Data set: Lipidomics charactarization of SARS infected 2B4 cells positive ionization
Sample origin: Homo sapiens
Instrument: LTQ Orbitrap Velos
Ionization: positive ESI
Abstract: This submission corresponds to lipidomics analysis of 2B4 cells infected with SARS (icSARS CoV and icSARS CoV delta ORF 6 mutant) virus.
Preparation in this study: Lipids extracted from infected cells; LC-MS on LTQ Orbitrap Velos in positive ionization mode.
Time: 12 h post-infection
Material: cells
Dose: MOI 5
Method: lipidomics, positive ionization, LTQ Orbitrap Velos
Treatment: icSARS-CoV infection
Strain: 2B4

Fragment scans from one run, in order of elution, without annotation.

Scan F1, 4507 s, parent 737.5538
721.4299|11
720.5188|30
719.6774|56
664.5082|14
663.4859|62
617.6006|13
611.5123|12
559.4556|11
527.7437|12
481.4307|10
473.3295|16
455.3596|16
438.3454|17
425.4672|23
413.3264|10
379.3954|17
263.2041|100
184.1839|10

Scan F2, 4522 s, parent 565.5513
565.5587|100
548.4411|31
547.4887|40
509.4342|11
341.3085|20
309.2881|98
297.2155|33
291.3029|51
281.3040|30
257.2608|12
253.2004|46
239.2233|27
197.2116|16
183.1937|24
169.0739|23
155.1691|23
141.0762|19
123.1057|10

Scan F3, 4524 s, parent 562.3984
545.4376|39
544.4430|100
529.2707|8
526.5433|24
488.3411|16
450.1128|9
416.3851|8
401.2203|8
337.1923|14
325.3314|13
322.2678|7
309.0399|15
298.9251|12
283.8714|8
281.1473|18
280.2940|13
264.2501|10
230.1187|14

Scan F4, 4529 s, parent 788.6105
771.4898|3
770.6151|4
745.6185|2
729.6130|3
647.5388|3
603.5679|27
184.9708|6
184.0261|100

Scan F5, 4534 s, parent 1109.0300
1091.0297|4
835.8912|100
834.8361|53
833.9208|13
743.6729|2

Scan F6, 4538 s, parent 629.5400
612.5374|3
611.5276|3
555.5054|4
361.3309|2
346.3472|2
345.2847|25
343.2917|22
342.3026|38
341.3232|100
289.2786|7
271.2341|9
267.2904|5
203.1841|4
189.0940|2
175.2133|2
173.2019|2
163.1509|2

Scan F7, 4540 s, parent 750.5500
733.6401|5
732.6772|39
707.6279|7
626.5759|7
609.5797|15
493.5436|3
413.2020|2
392.3012|28
390.2454|77
387.2794|32
386.0908|2
366.2717|4
365.2842|9
364.2467|100
361.3634|17
359.3286|10
184.0855|7

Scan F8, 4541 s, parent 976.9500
959.9677|98
958.8837|44
903.6683|21
892.7833|24
840.9097|19
773.6296|23
726.8743|19
716.7263|24
705.8080|38
703.7756|100
691.7384|80
689.8534|33
677.4537|94
675.7967|95
593.7126|46
577.6321|45
549.3839|25
414.1973|24

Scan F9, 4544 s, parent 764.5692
747.6337|13
746.7728|15
705.5193|15
663.5856|6
629.5870|9
627.6194|6
624.6965|6
623.6087|100
579.6403|19
577.4948|5
521.4938|17
493.5477|25
491.4936|10
404.2374|6
387.2686|13
378.2447|25
185.0225|10
184.0890|32

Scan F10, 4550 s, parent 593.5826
585.6344|40
584.9775|100
576.6174|30
575.6603|37
537.4227|8
467.3537|8
459.1176|14
337.1880|29
327.2903|8
325.3600|21
309.2914|97
291.3197|20
281.2093|13
267.3048|22
197.2441|28
183.2328|15
155.1399|20
141.1189|13

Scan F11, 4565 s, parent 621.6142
604.6619|18
603.7391|50
369.3570|17
366.4052|22
365.3257|100
347.4249|79
341.3125|12
309.2683|80
297.1987|57
263.2057|12
253.2881|24
239.1480|98
225.1984|36
211.1311|45
197.2160|29
155.1143|41
141.1387|19
113.1181|15

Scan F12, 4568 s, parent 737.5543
720.4639|13
719.5870|29
699.4420|9
694.9698|13
694.0757|17
663.5444|52
622.5001|9
621.2843|9
611.4526|8
608.4737|11
602.4595|21
601.5222|19
565.5068|10
532.9278|15
475.3936|27
377.2158|9
301.0946|16
263.2920|100

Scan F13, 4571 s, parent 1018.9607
1001.9738|10
745.7666|13
719.7156|69
717.7167|98
691.6836|18
689.6772|15
663.7600|9
661.6978|4
635.5930|4
633.6177|24
605.5784|100
577.5475|7

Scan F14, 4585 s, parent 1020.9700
1004.0118|19
747.7969|10
746.8821|8
721.7524|57
720.8240|40
719.7119|100
718.7717|64
717.7800|21
693.6380|9
691.6697|38
690.6843|30
663.6851|24
662.5980|10
635.7249|27
634.6819|30
607.5805|49
606.6314|71
605.6778|25

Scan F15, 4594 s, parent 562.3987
553.6312|44
545.9619|19
545.3240|95
544.5090|100
535.1541|20
527.5361|21
526.4602|37
520.6766|24
452.5186|18
436.8061|25
428.5147|36
397.3412|29
387.0042|31
380.2606|29
326.2846|21
295.2656|18
279.2803|51
237.2860|16

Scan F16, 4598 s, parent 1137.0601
863.8495|100
862.8705|54
861.8097|9
835.8210|35
834.8239|20
833.8127|5

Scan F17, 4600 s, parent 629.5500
612.5594|4
611.6305|3
573.5800|3
555.6543|2
395.3649|4
347.2836|2
346.2885|4
345.2497|19
343.2912|23
342.2602|41
341.2853|100
339.3291|3
289.2137|7
271.2502|7
267.2790|4
201.1230|2
175.1583|2
163.1889|3

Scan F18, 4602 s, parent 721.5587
704.5203|71
703.5781|20
691.5036|6
689.2433|10
679.4024|7
661.4896|69
606.3721|75
601.2569|5
597.6221|20
596.5158|6
595.3227|100
592.5020|6
580.6856|7
579.9935|6
469.1606|10
449.4182|5
185.0026|27
184.0101|78

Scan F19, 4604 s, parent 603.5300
603.5271|100
585.5350|10
547.6125|4
529.5931|10
341.3575|30
339.3887|6
321.2218|14
319.2959|10
303.3104|4
291.2795|4
267.2908|7
266.1607|6
265.1927|58
263.2791|9
247.1954|14
191.1408|5
163.1516|5
135.0703|9

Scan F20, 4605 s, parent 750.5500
733.6187|4
732.5383|42
707.5966|10
652.6750|3
626.5640|3
609.5898|17
392.8958|2
392.2690|34
391.1932|3
390.2383|82
387.2657|63
386.3029|7
366.2556|4
365.2617|7
364.2524|100
361.3887|26
359.3049|7
184.0577|3

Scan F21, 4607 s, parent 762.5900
745.6654|2
744.6384|3
719.5052|2
577.5859|24
385.3116|2
378.2426|4
186.0894|9
185.0181|27
184.0110|100

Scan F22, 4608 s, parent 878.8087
861.9155|12
819.7546|3
794.7339|2
793.5215|5
747.7578|2
607.6487|7
605.6796|94
604.6980|6
603.6584|4
579.5619|100
578.6317|16
577.5455|97
551.6008|7

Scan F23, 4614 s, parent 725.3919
717.1183|3
708.4291|39
707.5856|32
682.5863|11
666.5350|54
627.5435|9
602.4515|3
601.4575|6
591.2599|3
542.4946|6
365.2642|57
364.2237|100
362.2481|26
361.3269|20
351.3350|37
339.9922|11
333.2894|7
269.2051|2

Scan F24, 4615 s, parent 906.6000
889.9177|26
889.1897|4
848.0046|11
846.8544|6
821.7566|21
819.7932|5
650.6450|4
649.7535|4
646.6287|8
633.6506|18
626.0048|6
609.7042|5
607.5938|62
606.5994|30
605.5782|100
604.5994|11
579.6124|3
577.6150|23

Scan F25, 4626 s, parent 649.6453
632.7141|23
631.7757|100
619.9305|12
593.4436|33
393.4687|96
376.4379|11
375.4255|92
339.3661|20
337.3959|51
297.2910|48
291.3618|11
267.2513|29
239.2422|56
211.1760|42
197.2346|19
183.1700|34
155.1775|29
141.1624|14

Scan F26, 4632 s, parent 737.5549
728.9789|13
720.7180|12
719.6451|62
693.7098|12
663.5356|31
650.6133|11
601.6431|18
597.5045|9
519.3374|17
475.2986|11
463.3993|12
455.3170|18
449.3503|14
301.1716|11
265.2128|13
263.2280|100
185.0818|11
184.1092|10

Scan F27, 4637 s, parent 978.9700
961.7651|36
943.9369|8
943.0087|10
734.1902|13
723.6721|9
719.9272|11
705.6976|62
703.7840|10
691.7075|87
679.5861|24
677.6813|100
653.8187|11
650.8561|9
641.6599|11
631.6011|9
579.7052|38
565.6686|91
551.4734|25

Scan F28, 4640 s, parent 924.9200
907.7809|100
839.8079|14
797.6920|13
665.6412|37
664.7988|23
651.7538|43
643.9127|18
642.6417|15
625.5461|16
605.6271|19
603.5741|29
597.3652|12
596.0187|14
579.6506|37
579.0329|18
577.5183|43
303.1085|24
299.0345|33

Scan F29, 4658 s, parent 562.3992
545.5429|67
544.5185|100
529.6479|15
527.2689|29
526.6154|16
518.4182|19
516.6097|24
506.2532|14
502.5034|30
426.4517|13
405.2820|15
395.2756|12
362.0164|15
312.2899|17
256.1375|22
245.1333|22
209.1995|16
138.0977|13

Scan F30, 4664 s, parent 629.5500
612.4484|3
611.4813|2
346.2630|2
345.2479|21
343.3284|23
342.3151|37
341.3058|100
327.3327|2
289.2895|7
271.2936|9
270.2333|3
269.2889|2
267.2685|5
189.0864|2
177.1792|2
175.1477|3
173.1501|3
159.1287|2
